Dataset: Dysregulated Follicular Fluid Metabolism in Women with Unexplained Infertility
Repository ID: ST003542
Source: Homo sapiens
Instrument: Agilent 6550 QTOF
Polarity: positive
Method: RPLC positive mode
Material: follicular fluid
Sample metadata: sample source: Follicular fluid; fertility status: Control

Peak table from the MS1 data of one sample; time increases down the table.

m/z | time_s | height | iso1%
155.0840 | 417 | 7.2e3 | -
227.1775 | 417 | 5.6e3 | -
175.1467 | 417 | 5.3e3 | -
223.1458 | 417 | 5.0e3 | -
397.2315 | 417 | 4.8e3 | -
245.1880 | 417 | 4.7e3 | -
209.1289 | 417 | 4.7e3 | -
402.2245 | 417 | 4.4e3 | -
215.1408 | 417 | 3.9e3 | -
189.1258 | 417 | 3.5e3 | -
651.4329 | 417 | 3.1e3 | 54
237.1105 | 417 | 2.9e3 | -
447.3422 | 417 | 2.4e3 | -
144.0921 | 417 | 2.1e3 | -
285.1832 | 417 | 1.9e3 | -
270.2773 | 417 | 1.9e3 | -
636.4090 | 417 | 1.9e3 | -
154.0751 | 417 | 1.9e3 | -
258.2769 | 417 | 1.9e3 | -
725.1921 | 417 | 1.8e3 | -
333.2006 | 417 | 1.7e3 | -
505.2348 | 417 | 1.5e3 | -
142.0761 | 420 | 6.8e3 | -
161.1309 | 420 | 6.7e3 | -
631.2574 | 420 | 6.7e3 | 41
163.1106 | 420 | 4.8e3 | -
453.1838 | 420 | 3.3e3 | -
130.0752 | 420 | 2.9e3 | -
447.1942 | 420 | 2.7e3 | -
359.2571 | 420 | 2.3e3 | -
187.1103 | 420 | 2.3e3 | -
515.2644 | 420 | 2.2e3 | -
335.2160 | 420 | 2.2e3 | -
320.2558 | 420 | 1.8e3 | -
426.2750 | 420 | 1.8e3 | -
134.1032 | 420 | 1.5e3 | -
356.2766 | 423 | 9.8e3 | 35
414.2366 | 423 | 9.4e3 | -
369.1794 | 423 | 6.2e3 | -
189.1623 | 423 | 4.6e3 | -
496.3945 | 423 | 4.0e3 | -
410.2838 | 423 | 2.8e3 | -
186.2200 | 423 | 2.2e3 | -
690.3091 | 423 | 2.2e3 | -
313.1184 | 423 | 1.6e3 | -
583.2498 | 426 | 5.7e3 | 34
297.1313 | 426 | 4.7e3 | 30
379.1489 | 426 | 1.9e3 | -
558.2863 | 426 | 1.8e3 | -
501.3081 | 426 | 1.7e3 | -
476.2612 | 429 | 5.2e3 | -
652.4080 | 429 | 5.2e3 | -
428.3118 | 429 | 4.1e3 | -
345.1897 | 429 | 1.6e3 | -
332.3124 | 434 | 8.1e3 | 20
430.3256 | 434 | 3.8e3 | -
363.1087 | 434 | 3.5e3 | -
232.2046 | 434 | 2.8e3 | -
440.2742 | 434 | 2.3e3 | -
228.2665 | 434 | 1.9e3 | -
430.2236 | 434 | 1.4e3 | -
492.3140 | 434 | 1.3e3 | -
310.1995 | 436 | 1.1e4 | -
317.1127 | 436 | 7.5e3 | 20
388.3022 | 436 | 6.0e3 | 28
269.2051 | 436 | 4.3e3 | -
226.2151 | 436 | 3.0e3 | -
207.0610 | 436 | 1.7e3 | -
407.2543 | 436 | 1.6e3 | -
275.1908 | 436 | 1.4e3 | -
462.2936 | 439 | 4.2e3 | -
227.0689 | 439 | 3.1e3 | -
377.1957 | 439 | 1.6e3 | -
254.2455 | 439 | 1.6e3 | -
431.2756 | 443 | 4.5e3 | -
163.0733 | 443 | 2.3e3 | -
522.3917 | 443 | 1.8e3 | -
299.1372 | 443 | 1.8e3 | -
202.1743 | 443 | 1.6e3 | -
733.4588 | 446 | 1.1e4 | 45
451.2782 | 446 | 2.9e3 | -
442.2525 | 446 | 2.2e3 | -
514.3460 | 446 | 1.5e3 | -
464.3693 | 449 | 1.2e4 | 33
466.3490 | 449 | 8.3e3 | 34
309.2120 | 449 | 5.5e3 | -
444.2485 | 449 | 5.3e3 | 35
399.1852 | 449 | 4.1e3 | -
416.2503 | 449 | 2.4e3 | -
373.2702 | 449 | 1.7e3 | -
453.2942 | 452 | 1.1e4 | -
336.3078 | 452 | 4.7e3 | -
291.2503 | 452 | 4.3e3 | -
769.5312 | 452 | 3.8e3 | -
361.2314 | 452 | 2.9e3 | -
362.2269 | 452 | 2.1e3 | -
544.3576 | 452 | 2.1e3 | -
649.2444 | 452 | 1.8e3 | -
237.1810 | 452 | 1.7e3 | -
459.2713 | 455 | 6.7e3 | -
392.2750 | 455 | 6.0e3 | -
203.1779 | 455 | 5.9e3 | -
457.2727 | 455 | 5.8e3 | 32
273.1828 | 455 | 5.2e3 | -
480.3530 | 455 | 5.0e3 | -
452.3178 | 455 | 4.8e3 | -
887.6291 | 455 | 3.8e3 | 60
223.0945 | 455 | 3.4e3 | -
302.2598 | 455 | 3.1e3 | -
371.1964 | 455 | 2.4e3 | -
111.1160 | 455 | 2.3e3 | -
266.2819 | 455 | 2.3e3 | -
504.3259 | 455 | 2.0e3 | -
291.2282 | 455 | 1.8e3 | -
236.2067 | 455 | 1.6e3 | -
903.6240 | 455 | 1.5e3 | -
221.1884 | 458 | 5.2e3 | -
332.2753 | 458 | 4.7e3 | -
380.3006 | 458 | 4.6e3 | -
383.2027 | 458 | 2.7e3 | -
199.1661 | 458 | 2.6e3 | -
747.5491 | 458 | 2.5e3 | -
339.1697 | 458 | 2.4e3 | -
373.2345 | 458 | 2.4e3 | -
312.2478 | 458 | 2.3e3 | -
275.1967 | 458 | 2.2e3 | -
388.1838 | 458 | 2.1e3 | -
247.1427 | 458 | 1.8e3 | -
143.1052 | 458 | 1.8e3 | -
225.2198 | 458 | 1.8e3 | -
477.2645 | 458 | 1.7e3 | -
308.7595 | 458 | 1.6e3 | -
302.3029 | 462 | 1.1e4 | 22
293.1747 | 462 | 6.9e3 | -
179.1414 | 462 | 6.0e3 | -
357.2624 | 462 | 4.2e3 | -
384.2294 | 462 | 3.2e3 | -
489.3495 | 462 | 2.4e3 | -
385.2328 | 462 | 2.1e3 | -
770.5346 | 462 | 2.0e3 | -
338.2648 | 462 | 1.8e3 | -
237.1573 | 462 | 1.7e3 | -
335.2763 | 465 | 1.1e4 | 21
293.2087 | 465 | 6.8e3 | -
235.2035 | 465 | 6.8e3 | -
490.3483 | 465 | 6.7e3 | -
492.3638 | 465 | 6.6e3 | 36
375.2649 | 465 | 6.3e3 | -
433.2653 | 465 | 4.9e3 | -
280.2611 | 465 | 4.1e3 | -
406.2769 | 465 | 4.0e3 | -
425.2657 | 465 | 3.1e3 | -
446.3439 | 465 | 2.5e3 | -
150.1114 | 465 | 2.1e3 | -
217.1030 | 465 | 1.9e3 | -
283.2036 | 465 | 1.7e3 | -
307.2358 | 465 | 1.4e3 | -
313.2472 | 468 | 6.7e3 | -
165.1260 | 468 | 6.2e3 | -
237.2195 | 468 | 4.3e3 | -
247.2038 | 468 | 4.1e3 | -
380.3323 | 468 | 3.5e3 | -
447.2023 | 468 | 3.0e3 | -
341.2442 | 468 | 2.8e3 | -
223.2036 | 468 | 2.2e3 | -
467.2752 | 468 | 2.0e3 | -
323.2326 | 468 | 2.0e3 | -
395.3594 | 468 | 1.9e3 | -
363.2484 | 468 | 1.6e3 | -
200.1992 | 472 | 4.5e3 | -
219.2093 | 472 | 2.9e3 | -
407.2576 | 472 | 2.7e3 | -
423.2675 | 472 | 2.5e3 | -
374.2667 | 472 | 2.5e3 | -
165.0885 | 472 | 2.0e3 | -
492.2603 | 472 | 2.0e3 | -
296.2530 | 472 | 1.9e3 | -
144.0966 | 472 | 1.8e3 | -
340.2418 | 472 | 1.8e3 | -
552.3239 | 472 | 1.8e3 | -
387.2457 | 472 | 1.7e3 | -
427.2817 | 475 | 1.1e4 | 40
371.3209 | 475 | 9.6e3 | -
302.2205 | 475 | 5.4e3 | -
401.2861 | 475 | 4.3e3 | -
243.0999 | 475 | 3.0e3 | -
391.2585 | 475 | 2.6e3 | -
491.3518 | 475 | 2.6e3 | -
410.3218 | 475 | 2.1e3 | -
241.1927 | 475 | 2.1e3 | -
175.0146 | 475 | 2.0e3 | -
268.2614 | 478 | 5.7e3 | -
251.1770 | 478 | 4.6e3 | -
357.2712 | 478 | 4.4e3 | -
355.2024 | 478 | 3.0e3 | -
428.3307 | 478 | 2.5e3 | -
576.3269 | 478 | 2.1e3 | -
271.0769 | 478 | 2.0e3 | -
277.2139 | 482 | 1.0e4 | 24
409.2708 | 482 | 7.5e3 | 39
